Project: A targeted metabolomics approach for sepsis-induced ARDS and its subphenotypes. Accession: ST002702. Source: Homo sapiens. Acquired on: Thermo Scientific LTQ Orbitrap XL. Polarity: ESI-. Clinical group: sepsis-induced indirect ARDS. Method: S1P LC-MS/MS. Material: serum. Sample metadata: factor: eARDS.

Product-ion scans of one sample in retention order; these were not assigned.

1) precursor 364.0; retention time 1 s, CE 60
77.1|35, 93.3|33,
101.2|28, 101.2|29,
105.6|36, 105.6|32,
115.2|42, 115.2|31,
145.7|36, 145.8|32,
159.0|57, 164.9|100,
166.9|32, 307.1|29

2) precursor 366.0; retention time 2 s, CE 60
66.0|48, 77.1|66,
77.1|63, 93.3|70,
100.0|48, 101.2|56,
105.6|54, 105.6|96,
108.0|41, 115.1|70,
115.2|100, 145.7|100,
166.9|56, 307.1|72

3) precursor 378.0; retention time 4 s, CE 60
77.1|6, 77.1|6,
93.3|6, 93.3|7,
101.2|6, 101.2|5,
105.6|8, 115.1|7,
115.2|9, 115.2|5,
145.7|5, 145.7|9,
175.0|100, 373.1|4

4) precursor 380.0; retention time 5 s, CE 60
92.9|15, 94.9|9,
105.6|9, 115.2|11,
142.0|14, 145.7|11,
215.0|54, 237.1|77,
239.1|13, 248.1|69,
320.0|12, 335.1|100,
336.1|17, 350.0|9

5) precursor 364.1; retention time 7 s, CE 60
92.9|26, 94.9|17,
103.0|11, 105.6|7,
115.2|8, 145.7|8,
186.0|13, 210.8|7,
213.0|33, 247.0|9,
318.0|28, 334.0|9,
349.1|7, 364.1|100

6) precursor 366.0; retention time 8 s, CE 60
77.1|20, 77.1|20,
92.9|25, 93.3|23,
94.9|19, 97.0|100,
105.6|26, 115.1|23,
115.2|31, 145.7|31,
186.0|21, 188.0|19,
214.0|81, 364.1|25

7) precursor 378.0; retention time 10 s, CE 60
92.9|48, 93.3|18,
94.9|27, 115.1|19,
144.9|90, 144.9|25,
145.7|21, 146.9|31,
150.9|22, 167.0|37,
169.0|28, 237.1|73,
248.1|62, 335.1|100

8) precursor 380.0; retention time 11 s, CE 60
92.9|45, 93.3|23,
94.9|36, 105.6|25,
115.1|27, 115.2|24,
144.9|97, 145.7|31,
146.9|100, 167.0|76,
225.0|24, 237.1|57,
248.1|43, 335.1|62

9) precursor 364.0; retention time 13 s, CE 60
77.1|41, 92.9|61,
93.3|42, 94.9|69,
105.6|49, 115.1|38,
115.2|55, 115.2|36,
145.7|57, 152.9|35,
186.0|100, 188.0|53,
246.0|85, 247.0|37

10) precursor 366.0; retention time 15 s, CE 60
77.1|71, 77.1|57,
93.3|78, 93.3|57,
94.9|73, 101.2|56,
101.2|55, 105.6|93,
115.1|66, 115.2|99,
115.2|54, 115.2|73,
145.7|100, 246.0|81

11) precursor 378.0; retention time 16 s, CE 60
92.9|28, 93.3|25,
101.2|23, 105.6|32,
115.1|25, 115.2|39,
144.9|100, 145.7|38,
146.9|36, 167.0|41,
169.0|46, 237.1|39,
248.1|34, 335.1|65

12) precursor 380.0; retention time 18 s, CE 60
77.1|29, 77.1|28,
93.3|33, 105.6|45,
115.1|34, 115.2|42,
144.9|94, 145.7|27,
145.7|47, 146.9|100,
167.0|33, 237.1|55,
248.1|43, 335.1|68

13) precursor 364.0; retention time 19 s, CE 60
66.0|44, 77.1|45,
92.9|36, 93.3|49,
94.9|40, 96.9|35,
100.0|42, 101.2|42,
105.6|57, 115.2|63,
130.9|37, 145.7|73,
190.4|37, 246.0|100

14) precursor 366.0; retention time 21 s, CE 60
66.0|45, 77.1|52,
93.3|68, 93.3|45,
101.2|54, 105.6|71,
108.0|41, 115.1|60,
115.2|97, 115.2|61,
145.7|100, 145.8|47,
190.4|43, 349.2|41

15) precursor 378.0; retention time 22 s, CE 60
77.1|27, 77.1|29,
93.3|33, 101.2|27,
105.6|25, 115.1|33,
115.2|46, 144.9|100,
145.7|46, 146.9|42,
169.0|49, 237.1|54,
248.1|43, 335.1|73

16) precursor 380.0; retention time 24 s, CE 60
77.1|35, 93.3|37,
101.2|29, 105.6|36,
115.1|30, 115.2|50,
115.2|31, 144.9|80,
145.7|48, 146.9|100,
237.1|51, 248.1|46,
263.1|37, 335.1|76

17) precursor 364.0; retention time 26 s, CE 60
66.0|61, 77.1|70,
77.1|58, 93.3|65,
94.9|56, 101.2|76,
105.6|90, 115.1|79,
115.2|95, 130.9|52,
145.7|60, 145.8|100,
246.0|60, 307.1|70

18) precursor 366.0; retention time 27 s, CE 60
66.0|69, 77.1|80,
93.3|81, 96.9|59,
100.0|68, 101.2|56,
101.2|79, 105.6|100,
108.0|61, 115.1|84,
115.2|100, 145.8|96,
254.1|52, 307.1|80

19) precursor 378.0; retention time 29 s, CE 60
77.1|33, 77.1|32,
93.3|37, 105.6|51,
115.1|37, 115.2|47,
144.9|100, 145.7|33,
145.7|52, 146.9|42,
169.0|47, 237.1|75,
248.1|52, 335.1|84

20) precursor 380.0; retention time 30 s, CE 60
77.1|34, 93.3|38,
101.2|32, 105.6|48,
115.1|35, 115.2|57,
115.2|35, 144.9|72,
145.7|53, 146.9|93,
237.1|75, 248.1|52,
335.1|100, 373.1|33

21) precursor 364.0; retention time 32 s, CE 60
66.0|39, 77.1|60,
93.3|71, 100.0|41,
101.2|55, 101.2|56,
105.6|75, 108.0|33,
115.2|100, 145.7|91,
307.1|38

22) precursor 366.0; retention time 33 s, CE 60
66.0|59, 77.1|72,
77.1|71, 93.3|52,
93.3|67, 101.2|68,
101.2|55, 105.6|88,
115.1|68, 115.2|100,
115.2|70, 145.7|88,
145.8|60, 307.1|62

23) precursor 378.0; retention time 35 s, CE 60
77.1|35, 77.1|45,
93.3|50, 101.2|34,
105.6|49, 115.1|35,
115.2|67, 115.2|38,
144.9|74, 145.8|58,
146.9|34, 237.1|73,
248.1|57, 335.1|100

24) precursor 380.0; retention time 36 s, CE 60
77.1|30, 93.3|29,
93.3|33, 105.6|33,
115.1|33, 115.2|52,
115.2|29, 144.9|49,
145.7|29, 145.8|44,
146.9|62, 237.1|89,
248.1|66, 335.1|100

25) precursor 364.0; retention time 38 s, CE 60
66.0|53, 77.1|61,
83.0|34, 93.3|64,
100.0|43, 101.2|65,
105.6|47, 105.6|61,
115.1|62, 115.2|99,
126.1|36, 145.8|100,
190.4|47, 307.1|49

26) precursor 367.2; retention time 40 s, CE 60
77.1|30, 93.3|31,
93.3|22, 101.2|31,
101.2|24, 105.6|30,
105.6|28, 115.1|42,
115.2|36, 115.2|25,
145.7|35, 145.8|39,
307.1|23, 367.2|100

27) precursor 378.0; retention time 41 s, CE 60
77.1|25, 93.3|24,
93.3|25, 105.6|30,
115.1|29, 115.2|29,
115.2|36, 115.2|25,
144.9|47, 145.8|39,
146.9|23, 237.1|51,
248.1|55, 335.1|100

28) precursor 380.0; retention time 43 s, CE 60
66.0|22, 101.2|24,
105.6|21, 115.1|26,
115.2|24, 115.2|29,
115.2|23, 144.9|34,
145.7|31, 146.9|37,
237.1|66, 248.1|63,
335.1|100, 373.1|24

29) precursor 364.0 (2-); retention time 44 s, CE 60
66.0|62, 77.1|81,
93.3|50, 93.3|88,
93.3|51, 101.2|50,
105.6|100, 108.0|53,
115.1|62, 115.2|98,
115.2|51, 145.7|100,
307.1|55, 373.1|60

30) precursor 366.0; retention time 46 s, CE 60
66.0|41, 77.1|70,
86.2|37, 93.3|72,
100.0|35, 101.2|55,
104.2|39, 105.6|85,
115.2|100, 115.2|48,
145.8|96, 190.4|39,
307.1|43

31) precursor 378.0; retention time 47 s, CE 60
77.1|21, 77.1|29,
93.3|21, 93.3|32,
105.6|39, 115.1|29,
115.2|45, 115.2|27,
144.9|25, 145.7|40,
237.1|60, 248.1|64,
335.1|100, 373.1|23

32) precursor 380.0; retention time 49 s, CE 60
77.1|23, 77.1|24,
93.3|25, 101.2|22,
105.6|32, 115.1|23,
115.1|23, 115.2|32,
144.9|23, 145.7|28,
146.9|29, 237.1|72,
248.1|54, 335.1|100

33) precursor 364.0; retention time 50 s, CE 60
66.0|47, 77.1|67,
86.2|40, 93.3|68,
100.0|32, 101.2|56,
105.6|81, 115.2|100,
115.2|48, 145.8|94,
164.9|52, 190.4|52,
307.1|54, 349.2|33

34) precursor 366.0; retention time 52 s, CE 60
66.0|45, 77.1|58,
93.3|66, 100.0|38,
101.2|55, 101.2|50,
105.6|85, 108.0|39,
115.2|100, 145.7|99,
190.4|43, 307.1|37

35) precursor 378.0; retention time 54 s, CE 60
93.3|16, 101.2|18,
105.6|16, 105.6|18,
115.1|16, 115.2|16,
115.2|23, 115.2|16,
144.9|22, 145.7|22,
237.1|66, 248.1|42,
335.1|100, 373.1|15

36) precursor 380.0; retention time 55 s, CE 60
77.1|16, 93.3|16,
93.3|17, 101.2|19,
101.2|16, 105.6|19,
115.1|23, 115.2|22,
144.9|16, 145.7|17,
145.8|24, 237.1|69,
248.1|56, 335.1|100

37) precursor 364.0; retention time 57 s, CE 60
66.0|47, 77.1|52,
93.3|57, 96.9|44,
100.0|44, 101.2|53,
105.6|70, 108.0|37,
115.1|66, 115.2|81,
145.8|100, 164.9|92,
190.4|40, 307.1|52

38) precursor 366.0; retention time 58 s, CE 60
66.0|52, 77.1|62,
93.3|76, 100.0|47,
101.2|62, 101.2|54,
105.6|98, 108.0|47,
115.1|76, 115.2|95,
115.2|67, 145.7|100,
145.8|54, 307.1|57

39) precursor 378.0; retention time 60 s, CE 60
77.1|13, 77.1|15,
93.3|13, 93.3|15,
105.6|17, 105.6|12,
115.1|14, 115.2|21,
144.9|12, 145.7|20,
175.0|17, 237.1|73,
248.1|61, 335.1|100

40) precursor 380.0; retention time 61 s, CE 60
93.3|11, 93.3|13,
105.6|16, 115.1|13,
115.2|18, 115.2|13,
145.7|13, 145.8|19,
175.0|18, 237.1|80,
239.1|11, 248.1|73,
335.1|100, 336.1|15

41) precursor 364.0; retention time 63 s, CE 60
66.0|49, 77.1|55,
93.3|62, 96.9|39,
100.0|46, 101.2|65,
101.2|58, 105.6|81,
115.2|96, 145.7|100,
164.9|75, 190.4|46,
307.1|61

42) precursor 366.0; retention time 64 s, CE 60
66.0|64, 77.1|79,
77.1|69, 93.3|76,
93.3|81, 101.2|62,
105.6|89, 115.1|77,
115.2|100, 115.2|86,
145.7|86, 145.7|93,
307.1|83, 349.2|63

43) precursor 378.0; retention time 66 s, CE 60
77.1|8, 93.3|10,
100.0|7, 105.6|12,
115.1|8, 115.2|14,
115.2|7, 142.0|11,
145.7|15, 175.0|12,
237.1|70, 239.1|13,
248.1|66, 335.1|100

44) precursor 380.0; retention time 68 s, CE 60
105.6|9, 115.1|8,
115.2|11, 142.0|10,
145.7|10, 175.0|14,
237.1|77, 238.1|8,
239.1|13, 248.1|64,
249.1|8, 308.1|8,
335.1|100, 336.1|14

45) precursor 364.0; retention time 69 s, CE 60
66.0|39, 77.1|61,
86.2|40, 93.3|64,
100.0|38, 101.2|46,
105.6|82, 108.0|33,
115.1|92, 145.7|87,
164.9|100, 166.9|31,
307.1|53

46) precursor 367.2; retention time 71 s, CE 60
77.1|33, 77.1|29,
93.3|32, 93.3|42,
93.3|34, 101.2|31,
101.2|31, 105.6|44,
115.1|38, 115.2|54,
115.2|37, 145.7|53,
145.8|28, 367.2|100

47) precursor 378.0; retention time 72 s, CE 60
93.3|4, 105.6|4,
115.1|6, 115.2|4,
142.0|9, 145.7|5,
175.0|6, 237.1|70,
239.1|11, 248.1|58,
255.1|4, 308.1|6,
335.1|100, 361.1|6

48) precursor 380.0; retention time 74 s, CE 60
142.0|12, 175.0|8,
237.1|79, 238.1|7,
239.1|14, 248.1|64,
249.1|6, 292.1|4,
308.1|5, 335.1|100,
336.1|16, 337.1|4,
361.1|6, 380.1|7

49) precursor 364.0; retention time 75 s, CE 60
66.0|39, 77.1|59,
93.3|65, 100.0|37,
101.2|61, 101.2|61,
105.6|70, 108.0|37,
115.2|94, 145.7|93,
159.0|37, 164.9|100,
190.4|40, 307.1|40

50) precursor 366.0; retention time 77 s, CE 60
66.0|40, 77.1|70,
86.2|35, 93.3|71,
100.0|37, 101.2|56,
101.2|55, 105.6|86,
108.0|37, 115.2|100,
145.7|98, 190.4|45,
307.1|42

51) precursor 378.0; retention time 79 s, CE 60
105.6|3, 115.1|3,
115.2|3, 142.0|10,
145.7|3, 150.0|3,
175.0|6, 237.1|73,
239.1|13, 248.1|62,
255.1|4, 308.1|6,
335.1|100, 361.1|7

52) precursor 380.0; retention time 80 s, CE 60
142.0|13, 175.0|10,
237.1|74, 238.1|6,
239.1|15, 248.1|64,
249.1|7, 255.1|4,
308.1|6, 335.1|100,
336.1|16, 337.1|4,
361.1|6, 380.1|8

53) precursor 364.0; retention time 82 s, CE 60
66.0|45, 77.1|54,
86.2|38, 93.3|64,
100.0|39, 101.2|45,
101.2|43, 105.6|81,
115.1|88, 145.7|98,
164.9|100, 166.9|46,
190.3|45, 307.1|56

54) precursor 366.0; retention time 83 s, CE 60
66.0|41, 77.1|57,
93.3|65, 100.0|43,
101.2|49, 105.6|76,
108.0|36, 115.1|69,
115.2|100, 145.7|95,
166.9|44, 190.3|42,
214.0|43, 307.1|51

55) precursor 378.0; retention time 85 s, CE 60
93.3|6, 105.6|10,
115.1|7, 115.1|10,
142.0|7, 145.7|10,
175.0|34, 237.1|69,
239.1|11, 248.1|57,
261.0|10, 288.1|9,
335.1|100, 373.1|7

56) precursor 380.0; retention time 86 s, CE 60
105.6|11, 105.6|8,
115.1|9, 115.2|10,
145.7|11, 175.0|53,
215.0|11, 237.1|69,
239.1|12, 248.1|56,
261.0|11, 335.1|100,
336.1|16, 373.1|8

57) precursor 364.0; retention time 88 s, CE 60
77.1|46, 93.3|42,
93.3|37, 101.2|45,
101.2|36, 105.6|48,
115.1|47, 115.2|63,
115.2|37, 145.7|42,
145.7|57, 145.8|39,
164.9|100, 166.9|36

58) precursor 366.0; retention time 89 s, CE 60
66.0|63, 77.1|75,
93.3|77, 100.0|50,
101.2|52, 105.6|89,
115.2|100, 115.2|61,
145.7|83, 214.0|86,
307.1|60, 349.2|49

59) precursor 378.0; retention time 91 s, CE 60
77.1|20, 93.3|23,
105.6|26, 115.1|22,
115.1|32, 115.2|21,
145.7|30, 169.0|19,
175.0|100, 237.1|62,
248.1|52, 261.0|20,
288.1|74, 335.1|85

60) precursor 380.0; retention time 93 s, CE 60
77.1|16, 77.1|16,
93.3|17, 93.3|20,
101.2|17, 105.6|25,
115.1|22, 115.2|26,
145.7|25, 175.0|100,
215.0|20, 237.1|45,
248.1|52, 335.1|66

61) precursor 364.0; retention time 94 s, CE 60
66.0|31, 77.1|33,
77.1|33, 93.3|40,
93.3|29, 105.6|50,
115.1|34, 115.2|55,
115.2|33, 145.7|55,
159.0|43, 164.9|100,
166.9|33, 307.1|38

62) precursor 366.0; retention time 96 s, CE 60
77.1|69, 77.1|61,
93.3|66, 93.3|59,
105.6|88, 115.1|73,
115.2|100, 115.2|77,
145.7|59, 145.7|97,
145.8|60, 166.9|59,
214.0|71, 307.1|62

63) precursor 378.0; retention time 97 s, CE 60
77.1|12, 77.1|14,
93.3|15, 105.6|17,
115.1|13, 115.1|21,
115.2|15, 145.7|18,
145.7|16, 175.0|100,
237.1|25, 248.1|25,
288.1|26, 335.1|41

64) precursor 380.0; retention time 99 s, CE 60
77.1|12, 93.3|13,
101.2|12, 105.6|17,
115.1|15, 115.2|18,
145.7|13, 145.7|18,
175.0|100, 215.0|16,
237.1|18, 248.1|23,
335.1|31, 373.1|12

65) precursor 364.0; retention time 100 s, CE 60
77.1|58, 93.3|64,
101.2|49, 105.6|72,
115.1|59, 115.2|79,
115.2|58, 145.7|48,
145.7|79, 159.0|54,
164.9|100, 166.9|53,
307.1|48, 327.1|88

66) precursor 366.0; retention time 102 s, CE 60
77.1|51, 93.3|47,
93.3|55, 93.3|47,
101.2|47, 105.6|80,
115.1|63, 115.2|85,
115.2|60, 145.7|56,
145.7|84, 145.8|48,
214.0|100, 307.1|50

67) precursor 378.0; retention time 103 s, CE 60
77.1|13, 93.3|13,
105.6|16, 115.1|15,
115.2|19, 115.2|15,
145.7|13, 145.7|19,
145.8|13, 169.0|17,
175.0|100, 248.1|13,
335.1|21, 376.3|13

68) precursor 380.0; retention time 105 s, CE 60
77.1|14, 77.1|13,
93.3|12, 93.3|15,
105.6|18, 115.1|14,
115.2|18, 115.2|12,
145.7|10, 145.7|18,
145.8|10, 175.0|100,
237.1|11, 335.1|12

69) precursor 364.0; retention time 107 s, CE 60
77.1|39, 77.1|39,
93.3|46, 101.2|43,
105.6|57, 115.1|53,
115.2|65, 115.2|43,
145.7|39, 145.8|64,
145.8|40, 159.0|64,
164.9|100, 166.9|42

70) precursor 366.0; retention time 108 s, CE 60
77.1|65, 77.1|42,
93.3|41, 93.3|69,
93.3|41, 101.2|46,
101.2|43, 105.6|71,
115.1|53, 115.2|81,
115.2|52, 145.7|89,
214.0|100, 307.1|54

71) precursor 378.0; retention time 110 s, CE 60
77.1|9, 77.1|8,
93.3|11, 101.2|8,
105.6|11, 115.1|10,
115.2|16, 115.2|9,
145.7|15, 169.0|11,
175.0|100, 190.4|8,
373.1|8, 376.2|15

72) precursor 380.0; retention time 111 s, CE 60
77.1|13, 77.1|13,
77.1|11, 93.3|11,
93.3|15, 101.2|12,
105.6|16, 115.1|14,
115.2|20, 115.2|15,
145.7|21, 175.0|100,
295.1|28, 353.1|29

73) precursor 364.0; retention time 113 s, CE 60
66.0|37, 93.3|39,
93.3|38, 105.6|61,
115.1|38, 115.2|43,
115.2|50, 115.2|36,
145.7|40, 145.8|61,
159.0|69, 164.9|100,
166.9|39, 307.1|42

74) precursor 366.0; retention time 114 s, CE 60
77.1|35, 93.3|38,
93.3|38, 93.3|29,
101.2|36, 105.6|32,
105.6|42, 115.1|46,
115.2|53, 115.2|37,
145.7|33, 145.7|56,
214.0|100, 307.1|32

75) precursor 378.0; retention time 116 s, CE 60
77.1|8, 77.1|8,
93.3|12, 93.3|8,
101.2|9, 105.6|14,
115.1|10, 115.2|15,
115.2|12, 145.7|15,
169.0|12, 175.0|100,
373.1|8, 376.2|20

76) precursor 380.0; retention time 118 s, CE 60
77.1|10, 77.1|11,
93.3|10, 93.3|13,
101.2|9, 101.2|8,
105.6|15, 115.1|12,
115.2|17, 115.2|10,
145.7|10, 145.7|16,
175.0|100, 373.1|9

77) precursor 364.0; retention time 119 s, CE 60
77.1|32, 77.1|45,
93.3|45, 93.3|31,
101.2|34, 105.6|46,
115.1|35, 115.2|68,
115.2|40, 145.7|32,
145.7|61, 159.0|58,
164.9|100, 307.1|43

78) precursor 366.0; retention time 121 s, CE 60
77.1|21, 93.3|18,
93.3|20, 101.2|17,
101.2|16, 105.6|19,
115.1|23, 115.2|28,
145.7|16, 145.7|24,
166.9|17, 214.0|100,
307.1|21, 366.1|20

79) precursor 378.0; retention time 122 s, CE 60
77.1|10, 77.1|10,
93.3|8, 93.3|9,
101.2|8, 101.2|9,
105.6|10, 115.1|10,
115.2|12, 145.7|8,
145.7|12, 169.0|12,
175.0|100, 376.3|23

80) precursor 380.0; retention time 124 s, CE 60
66.0|7, 77.1|6,
77.1|6, 93.3|6,
100.0|6, 101.2|6,
105.6|9, 115.1|8,
115.2|9, 145.7|9,
175.0|100, 245.0|5,
335.1|6, 373.1|6

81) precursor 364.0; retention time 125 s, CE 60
66.0|32, 77.1|38,
92.9|29, 93.3|39,
101.2|30, 105.6|45,
115.2|39, 115.2|52,
145.8|42, 159.0|100,
164.9|91, 166.9|47,
214.0|50, 307.1|35

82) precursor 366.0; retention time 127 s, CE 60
77.1|7, 93.3|6,
93.3|6, 105.6|9,
115.1|7, 115.2|9,
115.2|7, 145.7|6,
145.7|9, 214.0|100,
215.0|8, 229.0|7,
307.1|7, 366.1|17

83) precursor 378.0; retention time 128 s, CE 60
66.0|5, 77.1|7,
93.3|7, 100.0|5,
101.2|5, 105.6|9,
115.1|11, 145.7|11,
169.0|11, 175.0|100,
190.3|5, 373.1|6,
376.3|31

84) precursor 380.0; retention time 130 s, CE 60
66.0|6, 77.1|6,
77.1|5, 93.3|6,
100.0|5, 101.2|5,
105.6|8, 115.2|9,
145.7|9, 175.0|100,
176.0|5, 245.0|6,
336.1|5, 373.1|5

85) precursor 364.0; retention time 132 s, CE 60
77.1|28, 92.9|25,
93.3|27, 105.6|37,
115.1|34, 115.1|43,
115.2|27, 145.7|28,
145.7|40, 159.0|55,
164.9|76, 166.9|35,
214.0|100, 364.1|35

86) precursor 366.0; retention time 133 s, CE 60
77.1|5, 77.1|5,
93.3|5, 97.0|5,
105.6|6, 115.1|5,
115.1|7, 115.2|6,
145.7|7, 214.0|100,
215.0|7, 229.0|7,
364.1|5, 366.1|18

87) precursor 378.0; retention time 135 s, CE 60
66.0|6, 77.1|6,
77.1|6, 93.3|7,
101.2|7, 105.6|7,
115.1|10, 115.2|8,
145.7|11, 169.0|8,
175.0|100, 320.1|6,
373.1|6, 376.2|41

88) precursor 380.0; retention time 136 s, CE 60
77.1|7, 77.1|7,
93.3|6, 93.3|8,
101.2|7, 105.6|10,
115.1|9, 115.2|11,
115.2|7, 145.7|7,
145.7|10, 175.0|100,
320.1|11, 336.1|11

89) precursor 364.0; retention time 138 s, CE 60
77.1|38, 77.1|40,
93.3|52, 101.2|42,
105.6|60, 115.1|43,
115.2|69, 115.2|42,
145.7|39, 145.8|68,
159.0|95, 164.9|100,
307.1|46, 364.1|84

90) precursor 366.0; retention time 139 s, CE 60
93.3|34, 93.3|38,
97.0|60, 105.6|52,
115.1|36, 115.2|54,
115.2|35, 115.2|32,
145.7|34, 145.7|53,
166.9|31, 214.0|100,
307.1|31, 364.1|85

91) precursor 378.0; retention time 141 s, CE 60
77.1|7, 93.3|8,
105.0|7, 105.6|11,
115.1|7, 115.2|12,
115.2|7, 115.2|7,
145.7|12, 145.8|8,
169.0|9, 175.0|100,
248.1|11, 376.3|57
